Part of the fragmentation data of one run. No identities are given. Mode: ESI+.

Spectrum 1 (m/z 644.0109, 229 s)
167.049, int 6
250.988, int 9
333.038, int 8
385.189, int 7
423.074, int 6
503.155, int 7
518.009, int 7
539.995, int 12
562.013, int 10
582.036, int 9
602.013, int 58
603.016, int 11
639.970, int 8
644.015, int 100

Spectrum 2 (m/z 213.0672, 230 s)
113.043, int 7
116.058, int 6
144.093, int 5
149.941, int 6
157.084, int 9
167.063, int 11
168.065, int 5
170.043, int 6
185.075, int 55
195.056, int 58
196.064, int 5
199.048, int 6
213.068, int 100

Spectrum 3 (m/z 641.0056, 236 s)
183.034, int 6
233.072, int 5
301.130, int 4
316.121, int 5
455.981, int 4
518.013, int 4
538.011, int 4
540.009, int 4
561.978, int 4
562.964, int 4
579.950, int 5
602.023, int 100
603.019, int 13
622.036, int 13

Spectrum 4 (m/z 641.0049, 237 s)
126.001, int 6
278.999, int 6
323.920, int 7
414.225, int 6
443.147, int 6
472.971, int 6
540.011, int 9
568.045, int 5
582.011, int 5
602.024, int 100
603.016, int 19
622.011, int 6
633.033, int 6
641.002, int 7

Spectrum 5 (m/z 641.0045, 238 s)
98.982, int 5
219.985, int 7
276.889, int 6
453.809, int 5
459.145, int 5
476.176, int 9
518.007, int 6
538.020, int 9
540.007, int 5
582.024, int 7
602.026, int 100
603.022, int 20
604.016, int 7
637.947, int 6

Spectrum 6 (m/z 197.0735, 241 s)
98.064, int 5
98.983, int 5
100.076, int 4
105.075, int 4
108.055, int 6
115.066, int 5
123.086, int 4
137.068, int 4
153.053, int 4
155.009, int 4
169.078, int 60
170.086, int 6
179.067, int 7
197.072, int 100

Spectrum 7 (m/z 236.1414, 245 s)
99.991, int 6
114.093, int 7
123.089, int 6
124.116, int 8
135.070, int 5
136.055, int 32
137.100, int 5
138.051, int 13
142.127, int 100
162.073, int 5
164.994, int 6
187.058, int 6
197.047, int 5
210.090, int 5

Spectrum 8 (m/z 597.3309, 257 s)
225.082, int 4
231.102, int 3
243.088, int 14
261.100, int 100
262.102, int 7
264.096, int 2
279.112, int 12
280.113, int 2
411.205, int 32
412.209, int 12
429.217, int 12
430.223, int 4
467.163, int 4
558.011, int 4

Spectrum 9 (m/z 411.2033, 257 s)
123.123, int 3
183.071, int 4
189.088, int 3
207.091, int 19
208.093, int 5
219.090, int 11
223.094, int 4
225.113, int 3
231.093, int 4
243.090, int 21
261.100, int 100
262.107, int 13
279.107, int 20
411.206, int 4

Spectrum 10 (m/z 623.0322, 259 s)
289.944, int 6
331.954, int 12
351.958, int 8
393.970, int 22
413.975, int 15
415.973, int 13
455.987, int 20
457.982, int 5
475.993, int 22
477.989, int 39
540.006, int 100
541.008, int 12
558.015, int 34
623.032, int 92

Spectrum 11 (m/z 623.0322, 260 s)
289.941, int 7
331.953, int 12
351.959, int 10
393.969, int 26
413.976, int 15
415.972, int 17
455.987, int 19
457.985, int 6
475.993, int 24
477.988, int 38
540.006, int 100
541.008, int 12
558.016, int 34
623.032, int 91

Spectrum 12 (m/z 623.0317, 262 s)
289.944, int 6
331.955, int 11
351.958, int 6
393.970, int 19
413.978, int 12
415.974, int 14
455.987, int 17
457.985, int 6
475.994, int 19
477.990, int 38
540.006, int 97
541.007, int 12
558.016, int 32
623.032, int 100

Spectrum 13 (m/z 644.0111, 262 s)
125.991, int 7
229.955, int 9
261.116, int 8
311.008, int 9
455.032, int 7
474.029, int 8
497.840, int 7
541.004, int 9
582.017, int 9
602.024, int 96
603.036, int 13
622.031, int 8
639.949, int 7
644.011, int 100

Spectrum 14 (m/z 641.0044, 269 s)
171.045, int 6
209.030, int 6
243.092, int 7
310.983, int 10
313.055, int 5
337.211, int 7
373.951, int 5
454.966, int 7
582.020, int 6
583.044, int 5
601.924, int 5
602.025, int 100
603.037, int 8

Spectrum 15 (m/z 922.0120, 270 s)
159.121, int 3
231.097, int 22
240.170, int 3
403.025, int 3
433.192, int 3
459.171, int 4
499.140, int 3
500.960, int 3
565.143, int 4
565.198, int 3
641.284, int 4
705.208, int 3
810.730, int 4
922.013, int 100

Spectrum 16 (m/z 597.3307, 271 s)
225.083, int 7
231.097, int 4
243.086, int 4
259.092, int 5
261.100, int 100
262.109, int 6
279.113, int 38
280.112, int 3
284.119, int 5
411.203, int 25
412.215, int 11
413.206, int 4
429.216, int 23
430.216, int 11

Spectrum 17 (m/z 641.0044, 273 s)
127.050, int 9
210.227, int 6
270.939, int 7
287.034, int 7
303.134, int 6
325.030, int 7
352.927, int 7
379.007, int 7
455.986, int 8
456.970, int 7
601.104, int 7
602.022, int 100
603.024, int 19
641.008, int 21

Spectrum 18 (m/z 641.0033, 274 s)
104.041, int 8
111.122, int 7
174.878, int 6
199.095, int 7
261.097, int 6
374.994, int 6
392.149, int 7
427.043, int 6
502.977, int 7
572.963, int 6
601.936, int 8
602.021, int 100
603.016, int 9
622.024, int 8

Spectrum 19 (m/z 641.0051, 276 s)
135.010, int 12
250.960, int 13
341.285, int 14
359.935, int 11
513.149, int 12
518.016, int 11
539.986, int 15
540.009, int 19
585.326, int 11
599.045, int 12
602.025, int 100
603.014, int 20
621.993, int 12
622.031, int 11

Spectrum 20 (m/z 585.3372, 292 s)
115.041, int 6
123.118, int 10
159.067, int 22
176.098, int 4
202.107, int 31
216.124, int 100
217.131, int 15
242.139, int 4
324.214, int 13
326.194, int 4
371.219, int 26
372.218, int 12
558.022, int 9
585.345, int 9

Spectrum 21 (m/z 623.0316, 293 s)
289.943, int 6
331.953, int 11
351.959, int 8
393.970, int 22
413.976, int 15
415.971, int 15
455.987, int 20
457.983, int 6
475.993, int 21
477.988, int 38
540.006, int 100
541.009, int 11
558.017, int 34
623.032, int 94

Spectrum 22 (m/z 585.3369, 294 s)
95.095, int 7
123.124, int 13
159.066, int 12
202.108, int 9
203.990, int 5
216.125, int 100
217.129, int 14
242.137, int 7
298.197, int 7
371.216, int 8
383.174, int 5
396.146, int 5
455.190, int 6
558.033, int 12

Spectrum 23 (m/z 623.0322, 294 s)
289.943, int 7
331.953, int 11
351.959, int 8
393.971, int 21
413.976, int 13
415.972, int 12
455.986, int 19
457.982, int 5
475.993, int 21
477.989, int 39
540.006, int 100
541.009, int 10
558.016, int 31
623.032, int 88

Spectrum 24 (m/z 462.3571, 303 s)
102.095, int 11
131.090, int 8
184.078, int 8
219.175, int 44
220.174, int 14
236.888, int 7
249.145, int 9
266.174, int 42
267.183, int 10
362.268, int 100
363.272, int 25
406.297, int 9
407.307, int 9
462.354, int 97

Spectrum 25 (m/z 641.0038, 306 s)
184.071, int 8
289.135, int 8
327.992, int 10
329.962, int 6
533.093, int 9
540.020, int 6
586.730, int 8
596.983, int 8
599.937, int 7
602.026, int 100
603.032, int 18
640.996, int 11

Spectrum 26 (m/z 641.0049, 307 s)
133.051, int 12
133.073, int 17
329.154, int 11
347.125, int 11
348.055, int 10
362.041, int 10
464.143, int 10
512.124, int 11
518.006, int 17
540.003, int 15
602.030, int 100
603.031, int 30
637.990, int 10
640.998, int 17

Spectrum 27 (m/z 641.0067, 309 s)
108.061, int 11
135.048, int 12
196.185, int 13
209.973, int 12
233.066, int 12
337.282, int 11
343.969, int 11
353.958, int 13
454.191, int 25
540.000, int 16
602.028, int 100
603.049, int 12
622.024, int 25
641.005, int 20

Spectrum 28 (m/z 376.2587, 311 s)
208.146, int 4
209.130, int 20
210.119, int 2
210.130, int 2
218.130, int 6
219.117, int 2
275.176, int 10
292.203, int 25
293.187, int 17
294.190, int 3
302.187, int 32
303.190, int 5
358.249, int 3
376.258, int 100

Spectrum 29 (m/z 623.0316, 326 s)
289.943, int 7
331.953, int 11
351.959, int 10
393.970, int 22
413.975, int 14
415.974, int 15
455.986, int 19
457.984, int 7
475.993, int 23
477.988, int 37
540.004, int 100
541.008, int 11
558.015, int 31
623.032, int 88

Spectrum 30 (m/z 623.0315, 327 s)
289.943, int 8
331.953, int 11
351.959, int 8
393.970, int 21
413.976, int 14
415.972, int 14
455.987, int 17
457.983, int 7
475.992, int 23
477.989, int 37
540.006, int 100
541.007, int 12
558.017, int 34
623.032, int 89

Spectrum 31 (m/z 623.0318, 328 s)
289.943, int 7
331.954, int 12
351.959, int 9
393.969, int 23
413.977, int 14
415.971, int 14
455.987, int 18
457.984, int 7
475.993, int 25
477.989, int 41
540.006, int 100
541.007, int 11
558.016, int 35
623.033, int 94

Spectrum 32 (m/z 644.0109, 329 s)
187.157, int 4
203.058, int 5
268.981, int 9
283.018, int 30
286.990, int 100
287.990, int 12
288.995, int 5
305.000, int 16
361.268, int 7
461.195, int 5
602.019, int 6
641.268, int 28
642.270, int 12
644.008, int 8

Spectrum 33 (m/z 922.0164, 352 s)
123.052, int 6
184.079, int 6
215.994, int 4
241.072, int 8
305.232, int 5
329.161, int 5
392.886, int 4
398.132, int 5
402.109, int 4
483.240, int 5
508.274, int 6
542.315, int 5
553.242, int 4
922.017, int 100

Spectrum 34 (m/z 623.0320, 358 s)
289.945, int 6
331.953, int 13
351.961, int 8
393.970, int 25
413.977, int 17
415.973, int 13
455.987, int 23
457.983, int 8
475.993, int 25
477.989, int 38
540.005, int 100
541.008, int 13
558.016, int 37
623.031, int 90

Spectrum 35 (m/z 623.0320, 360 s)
289.943, int 9
331.955, int 10
351.959, int 7
393.969, int 28
413.975, int 15
415.972, int 16
455.986, int 21
457.983, int 6
475.992, int 23
477.988, int 37
540.005, int 100
541.007, int 12
558.016, int 36
623.031, int 92

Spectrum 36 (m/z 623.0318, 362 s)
289.941, int 6
331.952, int 12
351.961, int 7
393.970, int 20
413.976, int 16
415.974, int 16
455.986, int 19
457.984, int 6
475.994, int 24
477.989, int 37
540.007, int 97
541.008, int 13
558.016, int 38
623.033, int 100

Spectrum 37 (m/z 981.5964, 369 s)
104.112, int 5
230.137, int 4
339.291, int 4
459.247, int 9
485.277, int 4
502.233, int 8
502.290, int 100
503.298, int 35
504.294, int 4
504.337, int 4
522.351, int 7
524.260, int 5
544.333, int 19
545.340, int 4

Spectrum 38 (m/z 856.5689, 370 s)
104.112, int 29
146.984, int 3
339.289, int 2
485.262, int 77
486.266, int 22
487.269, int 3
544.336, int 100
545.339, int 27
546.341, int 6

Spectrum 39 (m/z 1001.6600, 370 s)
104.113, int 17
184.075, int 32
185.077, int 4
485.259, int 5
504.344, int 11
522.354, int 100
523.361, int 28
524.354, int 4
524.391, int 3
544.332, int 9

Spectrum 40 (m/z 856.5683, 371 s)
104.112, int 27
146.984, int 6
339.290, int 3
485.262, int 81
486.265, int 22
487.268, int 4
544.337, int 100
545.340, int 26
546.340, int 6

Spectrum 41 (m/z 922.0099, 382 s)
155.115, int 5
161.097, int 6
216.933, int 6
280.815, int 7
315.075, int 5
342.793, int 8
344.167, int 7
344.258, int 5
378.181, int 8
534.319, int 7
548.962, int 6
593.687, int 5
655.867, int 6
922.009, int 100

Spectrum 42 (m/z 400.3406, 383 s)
115.962, int 5
133.978, int 8
140.115, int 4
144.106, int 15
149.143, int 6
205.047, int 5
226.960, int 6
239.236, int 7
247.087, int 7
283.262, int 81
284.275, int 11
341.265, int 18
342.273, int 8
400.340, int 100

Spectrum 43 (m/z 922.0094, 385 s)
127.038, int 5
157.100, int 5
197.077, int 6
203.107, int 5
301.139, int 42
302.077, int 5
302.146, int 7
341.306, int 5
402.682, int 5
453.233, int 5
480.347, int 5
578.342, int 5
789.990, int 6
922.010, int 100

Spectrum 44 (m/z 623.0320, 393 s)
289.944, int 7
331.954, int 12
351.960, int 8
393.969, int 21
413.976, int 13
415.971, int 14
455.986, int 19
457.979, int 6
475.992, int 21
477.988, int 37
540.006, int 100
541.008, int 11
558.016, int 31
623.032, int 98

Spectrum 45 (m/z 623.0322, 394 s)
289.945, int 5
331.954, int 9
351.958, int 7
393.969, int 21
413.975, int 13
415.972, int 11
455.988, int 15
457.983, int 6
475.992, int 22
477.988, int 39
540.006, int 90
541.010, int 12
558.017, int 32
623.032, int 100

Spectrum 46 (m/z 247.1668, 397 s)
107.054, int 100
108.057, int 10
121.069, int 4
124.091, int 28
135.084, int 53
136.086, int 4
147.156, int 4
149.096, int 7
163.114, int 40
164.118, int 4
165.112, int 9
204.132, int 5
228.191, int 4
232.197, int 5

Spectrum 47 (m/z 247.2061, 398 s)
95.054, int 8
107.054, int 100
108.057, int 7
110.055, int 6
117.096, int 7
121.073, int 8
124.093, int 35
125.099, int 6
129.074, int 5
135.084, int 58
137.062, int 5
145.100, int 5
163.111, int 13
164.131, int 8

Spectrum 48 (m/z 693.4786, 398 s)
167.986, int 5
180.916, int 4
184.074, int 100
185.075, int 7
187.078, int 4
201.998, int 5
225.109, int 4
230.935, int 5
437.210, int 4
447.295, int 4
457.327, int 4
512.303, int 8
622.013, int 6
693.477, int 93

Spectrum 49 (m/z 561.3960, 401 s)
133.107, int 3
154.133, int 3
184.084, int 3
188.928, int 3
202.107, int 3
210.207, int 3
228.974, int 3
244.949, int 4
248.091, int 3
329.189, int 3
369.203, int 3
530.313, int 3
558.021, int 3
561.395, int 100

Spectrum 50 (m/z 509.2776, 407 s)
104.113, int 23
105.111, int 4
125.006, int 10
184.077, int 41
185.079, int 3
195.065, int 3
198.126, int 4
253.025, int 3
339.159, int 3
341.204, int 4
453.218, int 9
454.216, int 5
506.547, int 4
509.280, int 100

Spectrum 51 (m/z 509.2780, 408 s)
104.113, int 7
124.997, int 3
147.066, int 2
153.049, int 3
184.074, int 3
185.998, int 2
253.201, int 3
256.268, int 2
282.085, int 3
295.202, int 2
340.316, int 3
453.219, int 10
454.210, int 2
509.277, int 100

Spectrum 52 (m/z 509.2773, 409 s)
125.002, int 8
184.075, int 24
216.170, int 5
270.311, int 5
274.220, int 6
329.206, int 5
451.265, int 9
453.208, int 8
509.277, int 100

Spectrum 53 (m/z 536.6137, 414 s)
114.095, int 3
123.120, int 5
181.127, int 4
184.073, int 13
190.096, int 3
227.023, int 3
250.133, int 3
283.228, int 3
284.337, int 7
322.122, int 3
340.318, int 15
358.347, int 3
440.340, int 3
536.613, int 100

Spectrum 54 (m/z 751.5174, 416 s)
185.084, int 4
233.119, int 3
241.137, int 3
267.178, int 3
309.193, int 5
392.275, int 3
395.226, int 3
453.307, int 4
568.408, int 3
589.578, int 3
603.352, int 3
608.519, int 3
693.379, int 3
751.519, int 100

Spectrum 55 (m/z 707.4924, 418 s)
111.086, int 5
141.108, int 5
181.099, int 4
184.071, int 29
185.090, int 9
192.058, int 4
205.117, int 4
220.865, int 4
230.136, int 6
279.022, int 4
423.243, int 5
622.011, int 5
638.212, int 4
707.490, int 100

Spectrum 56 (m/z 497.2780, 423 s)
183.069, int 5
184.997, int 4
311.126, int 4
323.247, int 4
441.217, int 48
442.216, int 20
443.249, int 3
494.558, int 5
495.559, int 6
497.276, int 100

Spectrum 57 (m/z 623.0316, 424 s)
331.952, int 11
351.959, int 8
393.971, int 21
413.976, int 16
415.972, int 16
455.988, int 19
457.983, int 6
475.993, int 24
477.988, int 41
540.005, int 94
541.008, int 12
558.017, int 32
559.020, int 6
623.033, int 100

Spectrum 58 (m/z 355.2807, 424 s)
95.094, int 5
131.100, int 4
133.064, int 4
133.102, int 3
163.111, int 6
202.112, int 3
255.120, int 4
267.264, int 3
285.267, int 3
303.183, int 5
336.355, int 4
338.377, int 7
353.384, int 3
355.281, int 100

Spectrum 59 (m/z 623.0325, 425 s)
289.945, int 6
331.953, int 11
351.959, int 10
393.969, int 22
413.977, int 13
415.971, int 12
455.987, int 19
457.983, int 5
475.992, int 19
477.988, int 43
540.006, int 100
541.007, int 12
558.016, int 34
623.032, int 100

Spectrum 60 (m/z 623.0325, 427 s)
289.944, int 7
331.953, int 13
351.961, int 8
353.954, int 6
393.970, int 26
413.975, int 13
415.972, int 18
455.986, int 21
475.993, int 23
477.990, int 42
540.005, int 100
541.011, int 11
558.015, int 34
623.032, int 96

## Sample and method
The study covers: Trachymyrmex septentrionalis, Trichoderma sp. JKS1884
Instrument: maXis
This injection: treatment: PBS control; material: ants; time: day 0; extract: dichloromethane:methanol 2:1
Study: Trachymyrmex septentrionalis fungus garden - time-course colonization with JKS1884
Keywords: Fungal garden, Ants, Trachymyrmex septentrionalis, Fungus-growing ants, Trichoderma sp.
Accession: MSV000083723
